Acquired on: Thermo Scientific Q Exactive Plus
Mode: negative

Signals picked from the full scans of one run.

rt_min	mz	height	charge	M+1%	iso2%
0.65	292.9298	1.7e5	-	-	-
0.65	618.8609	1.7e5	-	-	-
0.65	662.8333	1.6e5	-	-	-
0.65	303.9124	1.4e5	-	-	-
0.65	501.9217	1.3e5	-	-	-
0.65	118.9664	1.2e5	-	-	-
0.65	630.8782	1.2e5	-	-	-
0.65	102.9888	1.1e5	-	-	-
0.65	422.8875	1.1e5	-	-	-
0.65	504.8808	1.1e5	-	-	-
0.65	602.8834	9.8e4	-	-	-
0.67	175.9689	6.5e5	-	-	-
0.67	244.9643	4.3e5	1	24	26
0.67	131.9846	1.8e5	-	-	-
0.67	276.9543	1.6e5	-	-	-
0.67	262.9305	9.1e4	-	-	-
0.68	259.1415	9.3e5	-	-	-
0.68	232.1306	9.2e5	-	-	-
0.68	316.1631	2.9e5	-	-	-
0.68	358.0936	1.6e5	-	-	-
0.68	373.1845	1.5e5	-	-	-
0.69	246.1463	1.0e6	-	-	-
0.69	307.1515	8.8e5	-	-	-
0.69	469.2043	6.2e5	-	-	-
0.69	225.0997	6.1e5	-	-	-
0.69	242.9440	5.3e5	-	-	-
0.69	317.1470	5.1e5	-	-	-
0.71	229.0598	1.1e6	-	-	-
0.71	226.9663	1.1e6	-	-	-
0.71	349.0609	1.0e6	-	-	-
0.71	365.0348	8.9e5	-	-	-
0.71	433.0222	6.6e5	-	-	-
0.71	290.0375	6.1e5	-	-	-
0.71	297.0473	5.3e5	-	-	-
0.71	417.0481	4.6e5	-	-	-
0.71	294.9538	4.4e5	-	-	-
0.71	129.9759	2.3e5	-	-	-
0.71	228.9636	1.5e5	-	-	-
0.71	155.0595	1.3e5	-	-	-
0.72	289.9858	5.1e5	-	-	-
0.72	358.0249	2.8e5	-	-	-
0.72	224.0779	2.0e5	-	-	-
0.73	238.0239	7.4e5	-	-	-
0.73	302.8387	6.1e5	-	-	-
0.75	212.9212	8.7e5	-	-	-
0.75	239.0170	6.4e5	-	-	-
0.75	409.0152	6.3e5	-	-	-
0.75	321.1308	1.4e5	-	-	-
0.75	174.1016	1.1e5	-	-	-
0.76	161.0570	8.0e5	-	-	-
0.76	113.0357	7.3e5	-	-	-
0.77	186.0386	1.1e6	-	-	-
0.77	287.0106	1.1e6	-	-	-
0.77	289.0077	8.9e5	-	-	-
0.77	232.0941	7.8e5	-	-	-
0.77	191.0677	7.3e5	-	-	-
0.77	189.0520	4.7e5	-	-	-
0.77	87.0085	3.7e5	-	-	-
0.78	175.0726	8.3e5	-	-	-
0.78	97.4392	7.5e5	-	-	-
0.78	164.0389	7.0e5	-	-	-
0.78	546.1219	6.6e5	-	-	-
0.80	869.2564	7.9e5	-	-	-
0.80	587.1937	7.1e5	-	-	-
0.80	431.1045	7.1e5	-	-	-
0.80	181.0715	6.5e5	-	-	-
0.81	233.0783	1.1e6	-	-	-
0.81	113.0244	9.5e5	-	-	-
0.81	219.0989	9.4e5	-	-	-
0.81	87.0087	9.3e5	-	-	-
0.81	343.9951	7.8e5	-	-	-
0.81	655.1819	6.9e5	-	-	-
0.81	251.0778	5.8e5	-	-	-
0.81	671.1558	5.1e5	-	-	-
0.81	545.1375	3.7e5	-	-	-
0.82	177.0407	9.9e5	-	-	-
0.82	209.0669	7.6e5	-	-	-
0.82	323.0991	5.6e5	-	-	-
0.82	131.0350	5.5e5	-	-	-
0.82	361.0727	4.0e5	-	-	-
0.82	207.0514	2.7e5	-	-	-
0.83	531.1579	7.2e5	-	-	-
0.83	483.1362	5.3e5	-	-	-
0.83	97.4401	5.0e5	-	-	-
0.85	276.0849	1.0e6	-	-	-
0.85	332.1108	9.0e5	-	-	-
0.85	232.0878	8.8e5	-	-	-
0.85	304.1153	8.3e5	-	-	-
0.85	296.0170	7.4e5	-	-	-
0.85	274.1053	7.2e5	-	-	-
0.85	261.0733	7.0e5	-	-	-
0.85	291.0716	6.7e5	-	-	-
0.85	260.0891	6.4e5	-	-	-
0.85	611.0662	6.3e5	-	-	-
0.85	627.1227	6.3e5	-	-	-
0.85	627.0407	5.8e5	-	-	-
0.85	226.0043	5.8e5	-	-	-
0.85	341.0677	5.6e5	-	-	-
0.85	362.1213	5.5e5	-	-	-
0.85	416.1296	5.5e5	-	-	-
0.85	317.1106	5.1e5	-	-	-
0.85	302.0460	4.9e5	-	-	-
0.85	380.0665	4.9e5	-	-	-
0.85	280.0503	4.1e5	-	-	-
0.85	120.9503	3.6e5	-	-	-
0.85	376.9998	3.5e5	-	-	-
0.85	119.9578	3.5e5	-	-	-
0.85	234.9895	3.5e5	-	-	-
0.85	376.1365	3.1e5	-	-	-
0.85	508.0959	3.0e5	-	-	-
0.85	229.0836	3.0e5	-	-	-
0.85	495.0308	2.9e5	-	-	-
0.85	435.0106	2.8e5	-	-	-
0.85	222.9921	2.8e5	-	-	-
0.85	729.0974	2.5e5	-	-	-
0.85	334.1257	2.4e5	-	-	-
0.85	243.0988	2.0e5	-	-	-
0.86	495.1179	1.0e6	-	-	-
0.86	188.0567	9.4e5	-	-	-
0.86	116.0718	9.3e5	-	-	-
0.86	267.0733	9.2e5	-	-	-
0.86	442.1033	9.0e5	-	-	-
0.86	174.0410	8.0e5	-	-	-
0.86	151.0263	7.8e5	-	-	-
0.86	203.0676	7.7e5	-	-	-
0.86	133.0144	6.9e5	-	-	-
0.86	282.0852	6.3e5	-	-	-
0.86	217.0833	6.1e5	-	-	-
0.86	522.1834	5.5e5	-	-	-
0.86	355.1253	5.3e5	-	-	-
0.86	429.1247	5.3e5	-	-	-
0.86	458.1346	4.5e5	-	-	-
0.86	201.0884	4.4e5	-	-	-
0.86	290.0996	4.3e5	-	-	-
0.86	202.0724	4.0e5	-	-	-
0.86	453.1825	3.5e5	-	-	-
0.86	346.1261	3.3e5	-	-	-
0.86	120.9715	3.3e5	-	-	-
0.86	129.0195	2.4e5	-	-	-
0.86	228.0994	2.3e5	-	-	-
0.86	410.0403	2.1e5	-	-	-
0.86	161.8820	1.9e5	-	-	-
0.87	93.9524	7.0e5	-	-	-
0.87	468.0799	6.1e5	-	-	-
0.87	484.0540	6.1e5	-	-	-
0.87	125.9631	5.8e5	-	-	-
0.87	115.9344	3.5e5	-	-	-
0.87	497.1143	3.5e5	-	-	-
0.87	474.0249	2.8e5	-	-	-
0.87	131.9084	1.8e5	-	-	-
0.87	159.8840	1.4e5	-	-	-
0.87	274.0332	1.3e5	-	-	-
0.89	497.0315	7.1e5	-	-	-
0.89	481.0574	5.4e5	-	-	-
0.89	353.9115	4.4e5	-	-	-
0.89	392.9746	4.3e5	-	-	-
0.89	189.0407	3.7e5	-	-	-
0.89	470.0288	3.2e5	-	-	-
0.89	312.0134	3.1e5	-	-	-
0.89	251.8536	1.8e5	-	-	-
0.89	334.0203	1.8e5	-	-	-
0.89	353.9941	1.7e5	-	-	-
0.89	180.8792	1.5e5	-	-	-
0.90	140.9366	9.2e5	-	-	-
0.90	274.9429	4.6e5	-	-	-
0.90	351.9978	4.0e5	-	-	-
0.90	219.9059	3.8e5	-	-	-
0.90	411.0875	3.7e5	-	-	-
0.90	249.9399	3.6e5	-	-	-
0.90	337.9378	2.5e5	-	-	-
0.90	429.9616	2.2e5	-	-	-
0.90	511.0054	2.0e5	-	-	-
0.90	369.9685	1.8e5	-	-	-
0.90	191.9408	1.7e5	-	-	-
0.90	290.0815	1.6e5	-	-	-
0.90	235.9629	1.6e5	-	-	-
0.90	122.0248	1.2e5	-	-	-
0.90	155.9141	9.9e4	-	-	-
0.91	310.0167	7.6e5	-	-	-
0.91	193.8992	5.6e5	-	-	-
0.91	451.0545	5.4e5	-	-	-
0.91	217.1195	5.3e5	-	-	-
0.91	295.9566	5.2e5	-	-	-
0.91	111.0200	4.7e5	-	-	-
0.91	205.0355	3.0e5	-	-	-
0.91	259.1306	2.4e5	-	-	-
0.91	142.9657	2.4e5	-	-	-
0.91	255.9902	2.3e5	-	-	-
0.91	320.0454	2.2e5	-	-	-
0.91	112.9716	1.9e5	-	-	-
0.91	251.9367	1.7e5	-	-	-
0.91	326.0796	1.6e5	-	-	-
0.91	216.9875	1.5e5	-	-	-
0.91	271.9637	1.5e5	-	-	-
0.91	164.9476	1.3e5	-	-	-
0.91	453.0502	1.2e5	-	-	-
0.91	144.0304	1.0e5	-	-	-
0.91	573.2160	9.5e4	-	-	-
0.92	231.0990	5.8e5	-	-	-
0.92	235.8795	4.5e5	-	-	-
